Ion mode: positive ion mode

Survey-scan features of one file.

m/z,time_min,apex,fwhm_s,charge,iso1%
110.520,12.33,7.1e0,4,-,-
154.981,12.35,1.8e1,4,-,-
166.986,12.35,6.1e0,3,-,-
127.968,12.35,5.4e0,3,-,-
427.311,12.35,3.0e0,4,-,-
102.090,12.35,3.0e0,3,-,-
109.019,12.35,2.0e0,4,-,-
149.031,12.35,3.6e0,4,-,-
113.018,12.36,2.5e1,29,-,-
137.967,12.37,1.1e1,5,-,-
112.083,12.37,2.0e0,4,-,-
124.966,12.38,7.1e0,4,-,-
171.983,12.38,5.1e0,4,-,-
149.948,12.39,5.1e0,4,-,-
231.944,12.39,4.1e0,4,-,-
427.817,12.39,2.0e0,6,-,-
158.003,12.40,1.0e1,4,-,-
490.737,12.40,2.0e0,5,-,-
327.257,12.40,4.1e0,5,-,-
109.970,12.41,4.1e0,5,-,-
101.076,12.43,1.6e1,5,-,-
224.997,12.43,5.1e0,4,-,-
100.016,12.44,1.5e1,8,-,-
350.317,12.44,3.0e0,4,-,-
141.960,12.45,3.4e1,14,-,-
112.518,12.45,2.3e1,8,-,-
523.372,12.45,1.1e1,4,-,-
125.970,12.45,9.1e0,12,-,-
315.919,12.45,3.4e0,2,-,-
159.976,12.46,4.1e0,3,-,-
282.229,12.46,3.0e0,8,-,-
100.975,12.47,3.0e0,5,-,-
115.969,12.48,3.0e1,14,-,-
112.960,12.48,6.1e0,5,-,-
145.958,12.49,1.3e1,5,-,-
335.262,12.49,1.3e1,3,-,-
474.349,12.51,5.1e0,4,-,-
282.923,12.51,5.1e0,4,-,-
149.955,12.52,5.1e0,4,-,-
140.997,12.53,2.5e1,7,-,-
451.380,12.53,8.1e0,4,-,-
110.521,12.53,7.1e0,6,-,-
115.965,12.54,2.7e1,6,-,-
101.076,12.54,1.1e1,6,-,-
125.965,12.54,1.0e1,4,-,-
130.014,12.54,6.1e0,4,-,-
171.995,12.54,5.1e0,3,-,-
241.892,12.55,2.1e1,5,-,-
142.997,12.55,7.8e0,5,-,-
276.052,12.56,4.1e0,3,-,-
186.958,12.57,2.7e1,6,-,-
438.379,12.57,5.1e0,4,-,-
143.961,12.57,3.7e1,11,-,-
243.883,12.57,2.0e1,5,-,-
165.987,12.57,1.5e1,5,-,-
137.966,12.57,1.2e1,6,-,-
407.340,12.57,7.1e0,4,-,-
147.940,12.57,5.1e0,5,-,-
274.863,12.57,4.5e0,4,-,-
254.913,12.57,2.0e0,4,-,-
522.355,12.58,3.0e1,6,-,-
158.008,12.58,1.5e1,2,-,-
112.092,12.58,5.1e0,3,-,-
260.891,12.58,4.1e0,4,-,-
147.969,12.58,3.0e0,5,-,-
156.994,12.59,1.2e1,4,-,-
117.964,12.59,1.2e1,6,-,-
100.956,12.59,7.5e0,6,-,-
111.522,12.60,3.5e1,3,-,-
128.954,12.60,1.8e1,8,-,-
363.315,12.60,3.0e0,4,-,-
223.992,12.61,1.5e1,3,-,-
100.011,12.61,1.1e1,6,-,-
114.981,12.61,4.1e0,5,-,-
207.022,12.62,6.1e0,4,-,-
350.336,12.62,3.0e0,6,-,-
279.160,12.62,5.5e0,3,-,-
101.073,12.63,1.9e1,4,-,-
142.991,12.63,1.2e1,3,-,-
206.087,12.63,2.0e0,4,-,-
186.974,12.64,3.0e1,6,-,-
144.991,12.64,1.2e1,4,-,-
113.016,12.65,2.6e1,4,-,-
468.409,12.65,1.3e1,4,-,-
130.972,12.65,1.2e1,5,-,-
125.975,12.66,7.1e0,5,-,-
128.959,12.67,1.4e1,4,-,-
114.016,12.67,7.1e0,7,-,-
111.519,12.68,3.8e1,7,-,-
522.365,12.68,2.2e1,3,-,-
101.008,12.68,6.1e0,4,-,-
183.963,12.68,6.1e0,6,-,-
165.990,12.68,2.2e1,4,-,-
335.260,12.68,1.1e1,6,-,-
130.011,12.68,6.1e0,6,-,-
245.885,12.69,7.1e0,5,-,-
102.129,12.69,5.1e0,4,-,-
103.957,12.69,3.1e0,7,-,-
338.276,12.70,1.3e1,4,-,-
142.998,12.70,1.2e1,5,-,-
100.962,12.71,8.1e0,3,-,-
489.278,12.71,7.1e0,2,-,-
114.076,12.71,4.1e0,4,-,-
171.997,12.71,4.1e0,4,-,-
509.285,12.72,1.7e1,4,-,-
142.989,12.72,1.6e1,7,-,-
137.964,12.72,6.1e0,4,-,-
139.019,12.72,5.1e0,6,-,-
117.957,12.73,7.1e0,4,-,-
184.007,12.73,2.8e0,3,-,-
141.960,12.74,3.5e1,3,-,-
128.954,12.74,1.3e1,4,-,-
433.233,12.74,6.1e0,5,-,-
110.020,12.75,3.2e1,53,-,-
100.012,12.75,1.3e1,4,-,-
182.193,12.75,4.1e0,4,-,-
113.018,12.77,2.6e1,18,-,-
258.897,12.77,1.1e1,5,-,-
110.970,12.77,5.1e0,4,-,-
439.376,12.77,3.0e0,8,-,-
141.988,12.78,2.3e1,5,-,-
166.974,12.78,3.0e0,6,-,-
474.363,12.79,5.1e0,5,-,-
111.829,12.79,3.0e0,6,-,-
102.034,12.79,7.8e0,4,-,-
565.216,12.79,6.1e0,6,-,-
144.978,12.80,8.1e0,4,-,-
142.993,12.81,1.0e1,7,-,-
110.022,12.82,2.8e1,4,-,-
429.322,12.82,2.5e1,4,-,-
100.958,12.82,5.3e0,5,-,-
130.969,12.83,1.5e1,6,-,-
137.966,12.83,1.2e1,5,-,-
100.009,12.83,1.0e1,5,-,-
113.513,12.83,3.0e0,4,-,-
169.994,12.85,7.1e0,4,-,-
146.986,12.85,6.1e0,3,-,-
185.992,12.86,5.1e0,7,-,-
101.508,12.87,1.3e1,9,-,-
114.973,12.87,9.1e0,4,-,-
102.127,12.87,8.1e0,4,-,-
249.916,12.87,3.0e0,4,-,-
110.965,12.87,3.0e0,3,-,-
509.307,12.88,1.6e1,4,-,-
101.010,12.88,1.1e1,10,-,-
438.385,12.88,7.5e0,4,-,-
161.976,12.89,9.1e0,4,-,-
114.016,12.89,7.9e0,5,-,-
452.395,12.89,6.1e0,7,-,-
112.519,12.90,3.2e1,20,-,-
115.968,12.90,2.4e1,4,-,-
158.011,12.90,6.1e0,4,-,-
158.965,12.90,3.7e1,23,1,16
614.496,12.90,6.1e0,4,-,-
282.917,12.90,5.8e0,4,-,-
124.967,12.91,7.1e0,4,-,-
179.996,12.91,3.0e0,4,-,-
141.001,12.92,2.5e1,5,-,-
188.979,12.92,4.1e0,7,-,-
102.507,12.93,6.1e0,6,-,-
111.962,12.93,4.1e0,3,-,-
113.059,12.94,3.0e0,4,-,-
100.011,12.95,1.3e1,3,-,-
165.988,12.95,1.2e1,3,-,-
137.974,12.95,9.7e0,4,-,-
491.305,12.95,6.1e0,5,-,-
619.453,12.95,4.1e0,3,-,-
101.964,12.95,4.1e0,4,-,-
109.024,12.95,3.0e0,5,-,-
186.975,12.96,3.0e1,3,-,-
306.899,12.96,5.1e0,7,-,-
108.022,12.96,3.0e0,4,-,-
223.989,12.97,1.8e1,5,-,-
128.951,12.97,1.0e1,9,-,-
389.804,12.98,3.5e0,4,-,-
101.073,12.99,1.6e1,11,-,-
284.915,12.99,1.5e1,8,-,-
102.095,12.99,4.1e0,4,-,-
112.406,12.99,3.0e0,4,-,-
115.966,13.00,2.5e1,19,-,-
101.508,13.01,9.3e0,3,-,-
473.356,13.01,8.1e0,4,-,-
591.115,13.01,4.1e0,4,-,-
165.990,13.01,1.3e1,4,-,-
567.159,13.01,2.0e0,6,-,-
241.892,13.02,2.5e1,7,-,-
163.996,13.03,4.1e0,4,-,-
284.911,13.05,1.2e1,6,-,-
145.955,13.06,1.8e1,4,-,-
141.986,13.06,3.4e1,8,-,-
364.332,13.06,6.1e0,5,-,-
130.967,13.06,6.1e0,7,-,-
140.995,13.07,3.0e1,10,-,-
142.997,13.07,1.7e1,7,-,-
137.968,13.07,1.2e1,5,-,-
472.787,13.07,2.0e0,4,-,-
186.979,13.09,3.6e1,4,-,-
117.967,13.11,9.2e0,12,-,-
418.246,13.11,5.1e0,5,-,-
112.724,13.11,3.0e0,4,-,-
